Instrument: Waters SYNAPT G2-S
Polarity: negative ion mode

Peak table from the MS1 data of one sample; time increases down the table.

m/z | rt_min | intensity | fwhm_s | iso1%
139.007 | 1.23 | 1.2e5 | 14 | -
283.004 | 1.23 | 9.8e4 | 8 | -
189.985 | 1.23 | 9.0e4 | 8 | -
265.090 | 1.23 | 8.8e4 | 12 | -
331.957 | 1.23 | 8.1e4 | 30 | -
167.000 | 1.23 | 7.3e4 | 21 | -
637.753 | 1.23 | 6.0e4 | 21 | -
238.986 | 1.26 | 4.7e5 | 15 | -
250.037 | 1.26 | 3.2e5 | 14 | -
188.002 | 1.26 | 3.2e5 | 10 | -
303.117 | 1.26 | 2.5e5 | 8 | -
374.814 | 1.26 | 2.1e5 | 32 | -
460.016 | 1.26 | 2.1e5 | 12 | 47
238.074 | 1.26 | 1.8e5 | 10 | -
390.789 | 1.26 | 1.7e5 | 34 | -
280.940 | 1.26 | 1.5e5 | 8 | -
395.061 | 1.26 | 1.2e5 | 15 | -
285.022 | 1.26 | 1.1e5 | 12 | -
287.037 | 1.26 | 1.0e5 | 10 | -
258.028 | 1.26 | 9.2e4 | 30 | -
804.561 | 1.26 | 8.3e4 | 17 | -
793.658 | 1.26 | 7.3e4 | 24 | -
363.908 | 1.26 | 6.2e4 | 10 | -
406.761 | 1.26 | 5.8e4 | 23 | -
531.781 | 1.26 | 5.1e4 | 17 | -
225.005 | 1.30 | 3.3e5 | 21 | -
238.022 | 1.30 | 3.1e5 | 12 | -
339.071 | 1.30 | 2.9e5 | 17 | -
401.083 | 1.30 | 2.9e5 | 19 | 25
646.661 | 1.30 | 2.8e5 | 23 | -
766.607 | 1.30 | 2.7e5 | 23 | -
630.686 | 1.30 | 2.7e5 | 17 | -
510.741 | 1.30 | 2.7e5 | 34 | -
248.969 | 1.30 | 2.6e5 | 8 | -
232.081 | 1.30 | 2.3e5 | 14 | -
782.583 | 1.30 | 2.3e5 | 27 | -
494.765 | 1.30 | 1.8e5 | 36 | -
526.714 | 1.30 | 1.8e5 | 36 | -
662.639 | 1.30 | 1.6e5 | 34 | -
247.027 | 1.30 | 1.5e5 | 11 | -
784.578 | 1.30 | 1.4e5 | 25 | -
798.553 | 1.30 | 1.2e5 | 21 | -
635.751 | 1.30 | 1.2e5 | 19 | -
301.051 | 1.30 | 1.1e5 | 30 | -
358.838 | 1.30 | 1.0e5 | 25 | -
214.014 | 1.30 | 1.0e5 | 25 | -
266.032 | 1.30 | 9.7e4 | 10 | -
512.736 | 1.30 | 9.5e4 | 32 | -
651.725 | 1.30 | 9.2e4 | 17 | -
164.937 | 1.30 | 9.0e4 | 34 | -
293.033 | 1.30 | 8.6e4 | 31 | -
664.632 | 1.30 | 8.5e4 | 23 | -
1038.440 | 1.30 | 8.5e4 | 19 | -
800.552 | 1.30 | 7.7e4 | 19 | -
926.507 | 1.30 | 7.3e4 | 13 | -
542.683 | 1.30 | 6.7e4 | 19 | -
653.726 | 1.30 | 5.3e4 | 11 | -
854.605 | 1.30 | 5.2e4 | 15 | -
392.784 | 1.30 | 5.0e4 | 12 | -
624.679 | 1.33 | 4.6e5 | 29 | -
212.022 | 1.33 | 3.9e5 | 15 | -
244.081 | 1.33 | 3.9e5 | 13 | -
197.011 | 1.33 | 3.8e5 | 75 | -
504.731 | 1.33 | 3.7e5 | 29 | -
368.809 | 1.33 | 3.2e5 | 23 | -
490.755 | 1.33 | 3.0e5 | 34 | -
216.095 | 1.33 | 3.0e5 | 6 | -
234.880 | 1.33 | 2.1e5 | 40 | -
626.675 | 1.33 | 2.1e5 | 35 | -
750.631 | 1.33 | 2.0e5 | 23 | -
354.829 | 1.33 | 1.8e5 | 25 | -
412.856 | 1.33 | 1.8e5 | 31 | -
902.528 | 1.33 | 1.7e5 | 23 | -
886.551 | 1.33 | 1.6e5 | 23 | -
768.603 | 1.33 | 1.6e5 | 29 | -
640.652 | 1.33 | 1.6e5 | 21 | -
270.976 | 1.33 | 1.5e5 | 27 | -
354.996 | 1.33 | 1.4e5 | 19 | -
864.570 | 1.33 | 1.4e5 | 29 | -
506.727 | 1.33 | 1.4e5 | 23 | -
614.715 | 1.33 | 1.4e5 | 19 | -
648.659 | 1.33 | 1.3e5 | 32 | -
904.523 | 1.33 | 1.3e5 | 23 | -
632.682 | 1.33 | 1.1e5 | 23 | -
425.038 | 1.33 | 1.1e5 | 23 | -
234.990 | 1.33 | 1.1e5 | 45 | -
234.007 | 1.33 | 1.1e5 | 25 | -
752.628 | 1.33 | 1.1e5 | 21 | -
870.577 | 1.33 | 1.0e5 | 19 | -
462.090 | 1.33 | 1.0e5 | 11 | -
734.662 | 1.33 | 9.7e4 | 21 | -
924.508 | 1.33 | 9.5e4 | 19 | -
198.007 | 1.33 | 9.5e4 | 10 | -
882.541 | 1.33 | 9.3e4 | 13 | -
920.498 | 1.33 | 8.8e4 | 21 | -
333.061 | 1.33 | 8.6e4 | 25 | -
237.008 | 1.33 | 8.3e4 | 15 | -
850.587 | 1.33 | 8.1e4 | 23 | -
642.651 | 1.33 | 7.8e4 | 21 | -
318.855 | 1.33 | 7.8e4 | 38 | -
154.014 | 1.33 | 7.5e4 | 19 | -
872.575 | 1.33 | 7.0e4 | 13 | -
832.627 | 1.33 | 6.8e4 | 23 | -
478.794 | 1.33 | 6.8e4 | 19 | -
794.683 | 1.33 | 6.6e4 | 15 | -
473.779 | 1.33 | 6.5e4 | 21 | -
492.748 | 1.33 | 6.4e4 | 27 | -
1040.418 | 1.33 | 6.3e4 | 11 | -
461.868 | 1.33 | 6.2e4 | 17 | -
748.615 | 1.33 | 6.1e4 | 17 | -
496.760 | 1.33 | 6.0e4 | 19 | -
628.672 | 1.33 | 5.8e4 | 23 | -
376.808 | 1.33 | 5.8e4 | 17 | -
454.788 | 1.33 | 5.4e4 | 15 | -
489.752 | 1.33 | 4.9e4 | 17 | -
219.049 | 1.36 | 4.3e5 | 11 | -
592.729 | 1.36 | 3.7e5 | 31 | -
456.807 | 1.36 | 3.3e5 | 31 | -
744.622 | 1.36 | 3.1e5 | 33 | -
732.213 | 1.36 | 2.6e5 | 9 | -
309.109 | 1.36 | 2.5e5 | 9 | -
217.976 | 1.36 | 2.2e5 | 34 | -
830.178 | 1.36 | 2.2e5 | 9 | -
760.597 | 1.36 | 1.9e5 | 25 | -
243.013 | 1.36 | 1.9e5 | 25 | -
453.050 | 1.36 | 1.5e5 | 34 | 37
267.016 | 1.36 | 1.4e5 | 13 | -
880.539 | 1.36 | 1.3e5 | 15 | -
331.063 | 1.36 | 1.3e5 | 27 | -
418.878 | 1.36 | 1.2e5 | 29 | -
316.028 | 1.36 | 1.2e5 | 15 | -
762.595 | 1.36 | 1.2e5 | 33 | -
182.943 | 1.36 | 1.2e5 | 11 | -
449.021 | 1.36 | 1.1e5 | 17 | -
218.014 | 1.36 | 1.1e5 | 25 | -
888.548 | 1.36 | 1.1e5 | 21 | -
866.564 | 1.36 | 1.0e5 | 25 | -
348.086 | 1.36 | 9.9e4 | 17 | -
1022.471 | 1.36 | 9.8e4 | 17 | -
370.805 | 1.36 | 8.5e4 | 21 | -
477.841 | 1.36 | 8.4e4 | 17 | -
708.661 | 1.36 | 8.3e4 | 17 | -
908.530 | 1.36 | 8.3e4 | 15 | -
771.666 | 1.36 | 8.0e4 | 19 | -
333.056 | 1.36 | 7.9e4 | 13 | -
512.067 | 1.36 | 7.7e4 | 21 | -
1024.464 | 1.36 | 7.4e4 | 19 | -
1060.418 | 1.36 | 7.4e4 | 17 | -
776.574 | 1.36 | 7.3e4 | 25 | -
338.992 | 1.36 | 7.3e4 | 15 | -
940.474 | 1.36 | 7.0e4 | 13 | -
354.063 | 1.36 | 6.3e4 | 32 | -
1044.444 | 1.36 | 6.3e4 | 17 | -
476.771 | 1.36 | 5.1e4 | 15 | -
197.044 | 1.40 | 5.2e5 | 9 | -
211.035 | 1.40 | 3.3e5 | 11 | -
728.648 | 1.40 | 3.0e5 | 25 | 18
474.776 | 1.40 | 2.8e5 | 23 | -
411.104 | 1.40 | 2.5e5 | 9 | -
200.056 | 1.40 | 2.0e5 | 11 | -
746.619 | 1.40 | 1.9e5 | 27 | -
167.030 | 1.40 | 1.7e5 | 11 | -
594.725 | 1.40 | 1.6e5 | 23 | -
712.676 | 1.40 | 1.6e5 | 23 | -
690.697 | 1.40 | 1.4e5 | 31 | -
246.097 | 1.40 | 1.4e5 | 11 | -
918.499 | 1.40 | 1.1e5 | 11 | -
848.592 | 1.40 | 1.0e5 | 15 | -
294.989 | 1.40 | 9.6e4 | 11 | -
458.800 | 1.40 | 9.6e4 | 21 | -
230.997 | 1.40 | 9.1e4 | 17 | -
674.732 | 1.40 | 9.0e4 | 23 | -
402.903 | 1.40 | 8.7e4 | 33 | -
755.695 | 1.40 | 8.4e4 | 19 | -
253.980 | 1.40 | 8.3e4 | 9 | -
619.777 | 1.40 | 7.7e4 | 25 | -
896.523 | 1.40 | 7.5e4 | 13 | -
494.072 | 1.40 | 7.2e4 | 17 | -
613.763 | 1.40 | 6.5e4 | 23 | -
612.695 | 1.40 | 6.4e4 | 17 | -
483.860 | 1.40 | 5.9e4 | 11 | -
676.729 | 1.40 | 5.1e4 | 13 | -
739.724 | 1.40 | 5.0e4 | 13 | -
450.798 | 1.44 | 5.4e5 | 29 | 13
570.748 | 1.44 | 2.9e5 | 27 | 19
586.719 | 1.44 | 2.5e5 | 27 | -
437.037 | 1.44 | 2.4e5 | 21 | -
295.048 | 1.44 | 2.2e5 | 17 | -
203.996 | 1.44 | 2.1e5 | 15 | -
476.028 | 1.44 | 1.9e5 | 9 | -
440.073 | 1.44 | 1.8e5 | 28 | -
180.981 | 1.44 | 1.7e5 | 27 | -
252.015 | 1.44 | 1.7e5 | 29 | -
554.783 | 1.44 | 1.7e5 | 25 | -
238.883 | 1.44 | 1.6e5 | 31 | -
706.669 | 1.44 | 1.5e5 | 27 | -
273.060 | 1.44 | 1.4e5 | 9 | -
406.060 | 1.44 | 1.3e5 | 23 | -
338.851 | 1.44 | 1.3e5 | 35 | -
247.078 | 1.44 | 1.3e5 | 9 | -
576.756 | 1.44 | 1.1e5 | 17 | -
341.914 | 1.44 | 1.1e5 | 25 | -
367.033 | 1.44 | 9.9e4 | 13 | -
714.671 | 1.44 | 9.4e4 | 27 | -
331.004 | 1.44 | 8.8e4 | 17 | -
692.692 | 1.44 | 8.6e4 | 17 | -
291.019 | 1.44 | 8.3e4 | 15 | -
113.024 | 1.44 | 7.8e4 | 51 | -
597.795 | 1.44 | 7.8e4 | 21 | -
443.096 | 1.44 | 7.6e4 | 11 | -
538.822 | 1.44 | 7.4e4 | 21 | -
556.776 | 1.44 | 7.3e4 | 17 | -
136.940 | 1.44 | 6.0e4 | 29 | -
312.845 | 1.44 | 5.5e4 | 21 | -
732.639 | 1.44 | 5.2e4 | 15 | -
746.159 | 1.44 | 5.0e4 | 11 | -
434.825 | 1.48 | 4.6e5 | 33 | 17
218.011 | 1.48 | 4.0e5 | 10 | -
239.022 | 1.48 | 3.6e5 | 13 | -
369.062 | 1.48 | 3.5e5 | 19 | 25
218.904 | 1.48 | 3.0e5 | 42 | -
222.993 | 1.48 | 2.7e5 | 21 | -
296.867 | 1.48 | 1.4e5 | 38 | -
226.980 | 1.48 | 1.3e5 | 29 | -
325.013 | 1.48 | 1.3e5 | 17 | -
262.907 | 1.48 | 1.2e5 | 31 | -
149.024 | 1.48 | 1.2e5 | 9 | -
588.718 | 1.48 | 1.1e5 | 29 | -
319.058 | 1.48 | 1.1e5 | 17 | -
722.640 | 1.48 | 1.0e5 | 19 | -
532.795 | 1.48 | 9.5e4 | 19 | -
330.043 | 1.48 | 9.0e4 | 10 | -
414.846 | 1.48 | 8.7e4 | 15 | -
501.060 | 1.48 | 7.7e4 | 8 | -
217.907 | 1.48 | 7.0e4 | 21 | -
278.879 | 1.48 | 6.7e4 | 29 | -
421.060 | 1.48 | 6.5e4 | 11 | -
351.129 | 1.48 | 6.4e4 | 9 | -
316.961 | 1.48 | 6.0e4 | 53 | -
387.105 | 1.48 | 5.9e4 | 11 | -
371.073 | 1.51 | 3.7e5 | 15 | -
275.057 | 1.51 | 3.7e5 | 8 | -
202.071 | 1.51 | 3.2e5 | 10 | -
186.077 | 1.51 | 2.5e5 | 10 | -
357.080 | 1.51 | 2.0e5 | 8 | -
455.046 | 1.51 | 1.5e5 | 19 | -
187.067 | 1.51 | 1.1e5 | 9 | -
602.695 | 1.51 | 1.0e5 | 31 | -
396.900 | 1.51 | 9.3e4 | 23 | -
196.888 | 1.51 | 7.9e4 | 27 | -
270.830 | 1.51 | 7.2e4 | 21 | -
468.767 | 1.51 | 6.4e4 | 18 | -
332.840 | 1.51 | 5.4e4 | 12 | -
177.023 | 1.55 | 3.4e5 | 8 | -
142.051 | 1.55 | 3.0e5 | 8 | -
215.002 | 1.55 | 2.4e5 | 19 | -
235.081 | 1.55 | 2.2e5 | 14 | -
261.998 | 1.55 | 2.0e5 | 12 | -
196.974 | 1.55 | 1.8e5 | 29 | -
282.954 | 1.55 | 1.5e5 | 42 | -
297.061 | 1.55 | 1.5e5 | 10 | -
394.914 | 1.55 | 1.4e5 | 10 | -
289.083 | 1.55 | 9.5e4 | 14 | -
384.774 | 1.55 | 8.6e4 | 21 | -
450.080 | 1.55 | 8.0e4 | 14 | -
348.816 | 1.55 | 6.9e4 | 8 | -
135.043 | 1.55 | 5.9e4 | 19 | -
305.078 | 1.58 | 4.6e5 | 8 | -
830.176 | 1.58 | 1.9e5 | 10 | -
139.039 | 1.58 | 1.5e5 | 31 | -
242.964 | 1.58 | 1.0e5 | 75 | -
467.075 | 1.61 | 2.1e5 | 10 | -
347.948 | 1.61 | 9.6e4 | 19 | -
344.144 | 1.65 | 3.7e5 | 12 | -
158.925 | 1.65 | 2.4e5 | 15 | -
393.010 | 1.65 | 1.7e5 | 14 | -
412.851 | 1.65 | 8.6e4 | 15 | -
422.059 | 1.68 | 3.7e5 | 26 | -
283.043 | 1.68 | 2.0e5 | 13 | -
303.961 | 1.68 | 1.7e5 | 21 | -
640.628 | 1.68 | 7.8e4 | 15 | -
351.126 | 1.68 | 4.8e4 | 48 | -
217.976 | 1.71 | 3.7e5 | 11 | -
308.039 | 1.71 | 3.1e5 | 23 | -
273.950 | 1.71 | 3.0e5 | 40 | -
256.031 | 1.71 | 2.8e5 | 11 | -
488.747 | 1.75 | 3.2e5 | 17 | -
368.797 | 1.75 | 2.7e5 | 103 | -
179.036 | 1.75 | 8.8e4 | 17 | -
286.064 | 1.75 | 7.1e4 | 17 | -
217.908 | 1.75 | 5.6e4 | 32 | -
269.032 | 1.79 | 5.3e5 | 13 | -
218.895 | 1.79 | 3.1e5 | 103 | -
294.064 | 1.79 | 3.1e5 | 15 | -
258.040 | 1.79 | 1.9e5 | 13 | -
423.015 | 1.79 | 1.7e5 | 11 | -
452.785 | 1.79 | 1.1e5 | 23 | -
175.063 | 1.79 | 1.0e5 | 13 | -
211.059 | 1.83 | 2.5e5 | 15 | -
161.045 | 1.83 | 1.8e5 | 9 | -
363.084 | 1.83 | 1.5e5 | 17 | -
570.743 | 1.83 | 8.0e4 | 14 | -
200.093 | 1.83 | 7.0e4 | 12 | -
604.679 | 1.83 | 5.4e4 | 15 | -
259.128 | 1.86 | 4.8e5 | 8 | -
288.054 | 1.86 | 3.9e5 | 10 | -
316.859 | 1.86 | 1.9e5 | 65 | -
217.018 | 1.86 | 1.6e5 | 23 | -
522.689 | 1.86 | 3.7e4 | 8 | -
330.843 | 1.89 | 4.3e5 | 107 | -
340.014 | 1.89 | 2.3e5 | 10 | -
339.075 | 1.89 | 2.1e5 | 19 | -
206.977 | 1.89 | 1.7e5 | 12 | -
434.822 | 1.89 | 1.6e5 | 12 | -
158.082 | 1.89 | 1.4e5 | 8 | -
273.107 | 1.89 | 1.2e5 | 8 | -
469.919 | 1.89 | 1.1e5 | 8 | -
428.041 | 1.89 | 6.2e4 | 21 | -
276.016 | 1.89 | 6.0e4 | 13 | -
152.895 | 1.89 | 5.2e4 | 8 | -
328.810 | 1.89 | 5.2e4 | 52 | -
498.101 | 1.93 | 3.7e5 | 10 | -
466.765 | 1.93 | 2.9e5 | 59 | -
153.019 | 1.93 | 2.5e5 | 10 | -
156.066 | 1.93 | 2.3e5 | 8 | -
482.743 | 1.93 | 1.6e5 | 40 | -
148.040 | 1.93 | 1.4e5 | 17 | -
184.064 | 1.93 | 1.1e5 | 10 | -
414.834 | 1.93 | 1.0e5 | 19 | -
437.039 | 1.93 | 8.5e4 | 10 | -
380.920 | 1.93 | 8.4e4 | 19 | -
436.813 | 1.93 | 8.1e4 | 50 | -
270.041 | 1.93 | 7.8e4 | 12 | -
466.064 | 1.93 | 7.4e4 | 18 | -
319.057 | 1.93 | 6.8e4 | 8 | -
618.659 | 1.93 | 6.4e4 | 57 | -
484.736 | 1.93 | 5.2e4 | 58 | -
329.049 | 1.93 | 4.7e4 | 21 | -
295.055 | 1.93 | 3.6e4 | 14 | -
221.011 | 1.96 | 4.9e5 | 19 | -
230.998 | 1.96 | 4.5e5 | 25 | -
183.065 | 1.96 | 3.9e5 | 14 | -
227.018 | 1.96 | 2.9e5 | 16 | -
303.954 | 1.96 | 2.6e5 | 19 | -
417.887 | 1.96 | 2.4e5 | 13 | -
401.913 | 1.96 | 1.8e5 | 13 | -
139.039 | 1.96 | 1.6e5 | 14 | -
123.045 | 1.96 | 1.5e5 | 10 | -
176.921 | 1.96 | 1.2e5 | 40 | -
385.937 | 1.96 | 1.1e5 | 8 | -
218.048 | 1.96 | 9.8e4 | 17 | -
349.959 | 1.96 | 9.2e4 | 12 | -
512.874 | 1.96 | 7.9e4 | 12 | -
341.087 | 1.96 | 6.7e4 | 17 | -
402.909 | 1.96 | 5.7e4 | 12 | -
414.022 | 1.96 | 5.4e4 | 21 | -
180.065 | 1.96 | 5.4e4 | 10 | -
241.001 | 1.96 | 5.1e4 | 15 | -
419.883 | 1.96 | 5.0e4 | 13 | -
355.068 | 1.96 | 4.8e4 | 23 | -
222.973 | 1.96 | 4.4e4 | 15 | -
423.898 | 1.96 | 4.1e4 | 10 | -
235.032 | 1.96 | 3.4e4 | 8 | -
347.090 | 2.00 | 4.1e5 | 19 | 21
319.915 | 2.00 | 3.4e5 | 13 | -
225.087 | 2.00 | 3.3e5 | 10 | -
131.035 | 2.00 | 1.6e5 | 10 | -
250.993 | 2.00 | 1.4e5 | 15 | -
262.976 | 2.00 | 1.4e5 | 14 | -
359.049 | 2.00 | 1.4e5 | 10 | -
425.070 | 2.00 | 1.4e5 | 11 | -
259.838 | 2.00 | 1.0e5 | 80 | -
468.069 | 2.00 | 9.8e4 | 10 | -
457.003 | 2.00 | 9.2e4 | 8 | -
325.004 | 2.00 | 9.2e4 | 40 | -
193.032 | 2.00 | 8.8e4 | 35 | -
238.986 | 2.00 | 8.8e4 | 46 | -
306.958 | 2.00 | 7.4e4 | 21 | -
274.986 | 2.00 | 6.8e4 | 14 | -
305.043 | 2.00 | 5.6e4 | 11 | -
321.916 | 2.00 | 5.5e4 | 13 | -
393.010 | 2.00 | 5.5e4 | 15 | -
310.094 | 2.00 | 5.2e4 | 15 | -
138.020 | 2.00 | 5.1e4 | 8 | -
309.012 | 2.00 | 4.8e4 | 17 | -
353.989 | 2.00 | 4.2e4 | 10 | -
250.074 | 2.00 | 4.1e4 | 27 | -
460.016 | 2.03 | 3.9e5 | 17 | 21
433.979 | 2.03 | 3.6e5 | 15 | 26
515.980 | 2.03 | 3.3e5 | 13 | 23
444.041 | 2.03 | 3.3e5 | 13 | -
160.040 | 2.03 | 3.3e5 | 13 | -
186.077 | 2.03 | 3.1e5 | 11 | -
651.895 | 2.03 | 2.6e5 | 15 | 27
303.070 | 2.03 | 2.1e5 | 13 | -
402.040 | 2.03 | 1.9e5 | 13 | -
486.086 | 2.03 | 1.8e5 | 13 | -
635.927 | 2.03 | 1.6e5 | 13 | -
432.973 | 2.03 | 1.4e5 | 15 | -
667.868 | 2.03 | 1.4e5 | 15 | -
